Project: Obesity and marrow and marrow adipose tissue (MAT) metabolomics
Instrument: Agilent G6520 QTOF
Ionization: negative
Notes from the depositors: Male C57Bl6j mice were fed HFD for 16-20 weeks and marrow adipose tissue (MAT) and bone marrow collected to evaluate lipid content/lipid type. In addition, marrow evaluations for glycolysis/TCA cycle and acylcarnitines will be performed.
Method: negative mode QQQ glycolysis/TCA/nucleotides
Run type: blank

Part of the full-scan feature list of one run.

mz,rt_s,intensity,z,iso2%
365.027,10,5.8e2,-,-
347.088,11,7.3e2,-,-
259.923,12,8.7e2,-,-
276.934,12,6.2e2,-,-
488.278,16,5.6e2,-,-
276.050,17,7.1e2,-,-
174.837,17,5.5e2,-,-
489.281,18,9.9e2,-,-
331.100,18,7.3e2,-,-
488.282,20,7.0e2,-,-
172.832,21,8.8e2,-,-
119.022,22,1.2e3,-,-
529.290,22,8.7e2,-,-
250.042,22,6.7e2,-,-
347.093,23,6.0e2,-,-
257.928,24,8.3e2,-,-
288.070,24,7.0e2,-,-
341.030,24,6.9e2,-,-
372.134,26,6.2e2,-,-
263.057,28,8.0e2,-,-
253.019,28,7.1e2,-,-
253.216,28,7.1e2,-,-
297.033,29,5.6e2,-,-
311.910,30,1.0e3,-,-
461.266,30,7.2e2,-,-
313.908,30,6.5e2,-,-
347.088,31,7.4e2,-,-
313.911,32,6.5e2,-,-
317.096,32,6.3e2,-,-
257.929,35,8.9e2,-,-
472.249,36,7.8e2,-,-
515.282,36,6.2e2,-,-
326.022,37,6.1e2,-,-
119.024,40,1.2e3,-,-
171.139,40,9.7e2,-,-
276.933,40,6.4e2,-,-
250.982,40,5.6e2,-,-
288.065,41,8.1e2,-,-
313.907,41,6.8e2,-,-
624.327,41,6.4e2,-,-
291.100,42,5.6e2,-,-
293.181,43,5.8e2,-,-
502.262,45,6.9e2,-,-
241.218,46,9.8e2,-,-
326.026,46,6.5e2,-,-
155.867,47,5.7e2,-,-
517.272,48,5.9e2,-,-
331.104,49,6.5e2,-,-
370.871,50,8.2e2,-,-
250.981,50,5.6e2,-,-
335.901,51,6.5e2,-,-
489.280,53,9.2e2,-,-
430.976,54,6.4e2,-,-
314.907,55,1.3e3,-,-
470.254,55,7.5e2,-,-
488.268,56,5.9e2,-,-
515.269,57,6.1e2,-,-
293.177,57,5.7e2,-,-
316.064,58,8.7e2,-,-
313.913,59,6.3e2,-,-
513.292,59,6.3e2,-,-
297.032,60,7.3e2,-,-
338.899,60,6.5e2,-,-
276.051,61,8.8e2,-,-
501.269,61,6.9e2,-,-
172.836,61,6.1e2,-,-
502.254,61,6.0e2,-,-
347.092,62,8.4e2,-,-
253.219,62,7.9e2,-,-
193.055,63,9.5e2,-,-
503.277,63,7.6e2,-,-
372.136,63,5.8e2,-,-
141.018,63,5.6e2,-,-
330.974,64,8.5e2,-,-
250.038,64,7.3e2,-,-
402.997,64,5.8e2,-,-
304.063,64,5.6e2,-,-
288.070,65,7.7e2,-,-
172.834,66,9.2e2,-,-
326.022,66,7.8e2,-,-
289.099,66,5.8e2,-,-
260.923,66,5.6e2,-,-
297.027,67,6.9e2,-,-
253.018,68,9.3e2,-,-
332.918,68,8.3e2,-,-
311.171,69,1.0e3,-,-
263.057,69,9.7e2,-,-
501.264,69,7.9e2,-,-
212.930,69,7.4e2,-,-
173.958,70,1.3e3,-,-
280.983,70,7.3e2,-,-
250.982,70,7.1e2,-,-
291.100,70,6.5e2,-,-
365.032,70,6.2e2,-,-
352.861,72,5.5e2,-,-
313.909,73,1.0e3,-,-
330.977,73,8.8e2,-,-
257.930,73,8.0e2,-,-
270.898,73,6.2e2,-,-
174.837,73,5.8e2,-,-
196.904,73,5.6e2,-,-
294.889,73,5.5e2,-,-
293.181,74,6.6e2,-,-
517.276,74,6.3e2,-,-
157.123,75,7.5e2,-,-
470.259,75,7.5e2,-,-
285.101,76,1.1e3,-,-
489.276,76,9.0e2,-,-
136.934,77,5.5e2,-,-
503.268,77,5.5e2,-,-
263.052,78,7.9e2,-,-
250.977,79,5.9e2,-,-
311.170,80,1.1e3,-,-
311.908,81,1.1e3,-,-
472.246,81,6.8e2,-,-
350.862,81,6.4e2,-,-
281.250,82,1.2e3,-,-
177.042,82,9.0e2,-,-
280.989,82,6.9e2,-,-
195.035,82,5.7e2,-,-
171.138,83,8.6e2,-,-
289.912,85,1.1e3,-,-
503.277,86,6.7e2,-,-
280.984,87,7.7e2,-,-
263.059,87,7.3e2,-,-
253.219,89,6.3e2,-,-
289.910,90,9.6e2,-,-
393.279,90,9.2e2,-,-
230.987,91,1.0e3,-,-
177.040,95,1.2e3,-,-
402.998,95,1.1e3,-,-
417.185,95,9.7e2,-,-
291.099,95,8.0e2,-,-
260.921,95,7.2e2,-,-
155.867,95,6.9e2,-,-
603.300,95,5.9e2,-,-
174.059,95,5.4e2,-,-
484.237,96,8.3e2,-,-
450.105,96,7.1e2,-,-
361.187,96,6.5e2,-,-
591.308,96,6.2e2,-,-
459.301,96,5.8e2,-,-
511.278,97,9.9e2,-,-
430.973,97,9.9e2,-,-
468.244,97,9.1e2,-,-
498.249,97,8.3e2,-,-
690.354,97,7.9e2,-,-
712.336,97,6.9e2,-,-
367.064,97,6.8e2,-,-
460.231,98,1.2e3,-,-
544.295,98,1.2e3,-,-
514.280,98,1.1e3,-,-
433.177,98,1.1e3,-,-
416.156,98,1.0e3,-,-
250.046,98,9.4e2,-,-
358.159,98,9.4e2,-,-
180.992,98,9.4e2,-,-
290.071,98,9.3e2,-,-
559.286,98,8.9e2,-,-
532.299,98,8.8e2,-,-
391.123,98,8.7e2,-,-
309.102,98,8.7e2,-,-
571.298,98,7.4e2,-,-
677.345,98,7.0e2,-,-
710.343,98,6.8e2,-,-
741.352,98,6.6e2,-,-
346.880,98,6.6e2,-,-
318.078,98,6.3e2,-,-
450.112,98,6.2e2,-,-
682.327,98,6.0e2,-,-
685.335,98,5.8e2,-,-
521.253,98,5.7e2,-,-
372.137,99,1.3e3,-,-
500.260,99,1.3e3,-,-
753.378,99,1.2e3,1,80
421.223,99,1.1e3,-,-
250.982,99,1.1e3,-,-
691.350,99,1.1e3,-,-
198.956,99,1.1e3,-,-
259.922,99,9.2e2,-,-
403.178,99,9.2e2,-,-
444.976,99,8.7e2,-,-
556.319,99,8.4e2,-,-
330.087,99,8.2e2,-,-
739.352,99,7.6e2,-,-
364.123,99,7.4e2,-,-
542.286,99,6.9e2,-,-
422.111,99,6.8e2,-,-
693.349,99,6.8e2,-,-
618.336,99,6.2e2,-,-
246.055,99,5.8e2,-,-
330.979,100,1.1e3,-,-
557.291,100,8.7e2,-,-
177.036,100,8.5e2,-,-
297.030,100,8.5e2,-,-
705.353,100,8.0e2,-,-
289.096,100,7.9e2,-,-
464.259,100,7.8e2,-,-
562.293,100,6.0e2,-,-
304.066,101,1.2e3,-,-
443.201,101,1.1e3,-,-
374.145,101,9.3e2,-,-
723.362,101,8.6e2,-,-
449.290,101,8.5e2,-,-
666.329,101,7.7e2,-,-
638.318,101,7.5e2,-,-
212.933,101,6.7e2,-,-
533.291,101,5.7e2,-,-
681.342,102,1.2e3,1,-
418.230,102,1.2e3,-,-
569.270,102,9.1e2,-,-
698.347,102,8.8e2,-,-
141.017,102,8.5e2,-,-
477.262,102,8.5e2,-,-
667.323,102,7.0e2,-,-
560.301,102,6.3e2,-,-
332.136,102,6.3e2,-,-
588.322,102,6.1e2,-,-
811.402,102,5.7e2,-,-
132.871,103,1.1e3,-,-
583.274,103,1.0e3,-,-
546.303,103,1.0e3,-,-
172.835,103,9.6e2,-,-
597.287,103,8.5e2,-,-
717.358,103,8.4e2,-,-
653.334,103,8.1e2,-,-
714.349,103,7.8e2,-,-
429.186,103,7.5e2,-,-
725.357,103,6.9e2,-,-
687.332,103,6.9e2,-,-
680.353,103,6.7e2,-,-
592.314,103,6.0e2,-,-
719.358,103,5.7e2,-,-
448.249,103,5.6e2,-,-
689.349,104,1.2e3,-,-
458.223,104,1.1e3,-,-
605.344,104,1.1e3,-,-
453.190,104,7.5e2,-,-
643.326,104,6.5e2,-,-
519.267,105,1.1e3,-,-
276.935,105,7.7e2,-,-
577.274,105,6.2e2,-,-
195.035,107,9.1e2,-,-
339.038,108,1.2e3,-,-
679.349,108,9.3e2,-,-
821.367,108,7.0e2,-,-
642.302,108,6.4e2,-,-
476.247,108,6.1e2,-,-
192.070,108,5.5e2,-,-
401.198,109,1.2e3,-,-
745.360,109,1.0e3,-,-
674.333,109,9.2e2,-,-
367.130,109,8.9e2,-,-
654.316,109,5.8e2,-,-
764.353,109,5.5e2,-,-
789.368,110,1.2e3,-,-
551.257,110,1.1e3,-,-
579.295,110,1.1e3,-,-
771.368,110,1.1e3,-,-
302.927,110,1.1e3,-,-
759.356,110,9.6e2,-,-
518.282,110,9.4e2,-,-
284.958,110,8.9e2,-,-
845.402,110,8.3e2,-,-
698.344,110,8.1e2,-,-
813.402,110,7.4e2,-,-
556.336,110,7.0e2,-,-
407.182,110,7.0e2,-,-
638.332,110,6.9e2,-,-
829.401,110,6.9e2,-,-
783.376,110,6.7e2,-,-
604.274,110,6.3e2,-,-
849.397,110,5.9e2,-,-
640.305,110,5.7e2,-,-
859.403,110,5.5e2,-,-
514.285,111,1.3e3,-,-
711.346,111,1.2e3,-,-
791.363,111,1.1e3,-,-
741.361,111,9.7e2,-,-
484.230,111,9.7e2,-,-
397.151,111,9.6e2,-,-
743.361,111,9.5e2,-,-
709.351,111,9.4e2,-,-
705.332,111,9.3e2,-,-
549.265,111,8.7e2,-,-
394.281,111,8.4e2,-,-
358.164,111,8.2e2,-,-
819.383,111,8.0e2,-,-
636.346,111,7.9e2,-,-
785.374,111,7.9e2,-,-
456.216,111,7.4e2,-,-
576.257,111,7.4e2,-,-
779.364,111,7.1e2,-,-
769.366,111,7.1e2,-,-
811.400,111,6.8e2,-,-
634.295,111,6.7e2,-,-
476.332,111,6.6e2,-,-
742.374,111,6.1e2,-,-
592.304,111,5.4e2,-,-
745.349,112,1.2e3,1,-
749.349,112,1.2e3,-,-
381.138,112,1.2e3,-,-
757.370,112,1.2e3,-,-
647.297,112,1.2e3,-,-
437.184,112,1.1e3,-,-
535.243,112,1.1e3,-,-
609.288,112,1.0e3,1,-
771.379,112,1.0e3,-,-
767.356,112,8.8e2,-,-
769.378,112,8.6e2,-,-
405.181,112,8.0e2,-,-
735.351,112,7.9e2,-,-
459.306,112,7.2e2,-,-
815.380,112,7.1e2,-,-
847.401,112,7.0e2,-,-
817.385,112,6.8e2,-,-
843.412,112,6.7e2,-,-
465.206,113,1.2e3,-,-
479.218,113,1.2e3,-,-
773.375,113,1.2e3,-,-
403.191,113,1.2e3,-,-
537.253,113,1.1e3,-,-
547.260,113,1.1e3,-,-
451.210,113,1.1e3,-,-
563.270,113,1.0e3,-,-
468.228,113,9.5e2,-,-
739.362,113,9.4e2,-,-
707.342,113,9.4e2,-,-
692.321,113,8.9e2,-,-
672.320,113,7.9e2,-,-
351.137,113,6.8e2,-,-
562.285,113,6.4e2,-,-
591.283,114,1.2e3,-,-
381.144,114,1.2e3,-,-
431.198,114,1.1e3,-,-
113.061,114,1.1e3,-,-
120.901,114,1.0e3,-,-
155.072,114,9.8e2,-,-
719.342,114,9.7e2,-,-
385.160,114,9.7e2,-,-
803.377,114,8.8e2,1,105
661.542,114,8.6e2,-,-
700.345,114,8.6e2,-,-
791.380,114,8.2e2,-,-
721.342,114,8.1e2,-,-
807.368,114,7.9e2,-,-
227.203,114,7.7e2,-,-
725.353,114,7.0e2,-,-
716.339,114,7.0e2,-,-
737.363,114,6.6e2,-,-
861.411,114,6.2e2,-,-
496.242,114,5.7e2,-,-
667.314,115,1.2e3,-,-
477.236,115,1.2e3,-,-
224.950,115,1.1e3,-,-
695.343,115,9.4e2,-,-
119.023,115,9.2e2,-,-
556.254,115,8.0e2,-,-
732.352,115,8.0e2,-,-
734.344,115,6.5e2,-,-
241.107,115,6.4e2,-,-
630.293,115,6.1e2,-,-
171.138,115,5.9e2,-,-
747.348,116,1.3e3,-,-
593.277,116,1.2e3,-,-
616.282,116,1.0e3,-,-
533.262,116,1.0e3,-,-
761.361,116,7.6e2,-,-
759.367,116,7.5e2,-,-
554.265,116,7.5e2,-,-
596.307,116,7.3e2,-,-
540.248,116,7.2e2,-,-
777.367,116,7.0e2,-,-
570.277,116,6.5e2,-,-
325.173,116,6.2e2,-,-
241.217,116,5.9e2,-,-
688.317,116,5.6e2,-,-
707.332,117,9.8e2,-,-
395.158,117,9.3e2,-,-
660.542,117,8.5e2,-,-
393.178,117,7.2e2,-,-
721.331,117,7.0e2,-,-
598.288,117,7.0e2,-,-
241.219,117,6.6e2,-,-
718.338,117,6.3e2,-,-
640.309,117,6.1e2,-,-
626.298,117,5.8e2,-,-
449.223,118,1.1e3,-,-
433.214,118,9.1e2,-,-
732.340,118,8.3e2,-,-
185.085,118,5.5e2,-,-
373.185,119,1.1e3,-,-
713.350,119,1.1e3,-,-
391.200,119,9.6e2,-,-
336.896,119,8.4e2,-,-
157.123,119,7.9e2,-,-
253.218,120,7.2e2,-,-
407.186,121,1.2e3,-,-
381.140,122,1.2e3,-,-
533.241,122,1.2e3,-,-
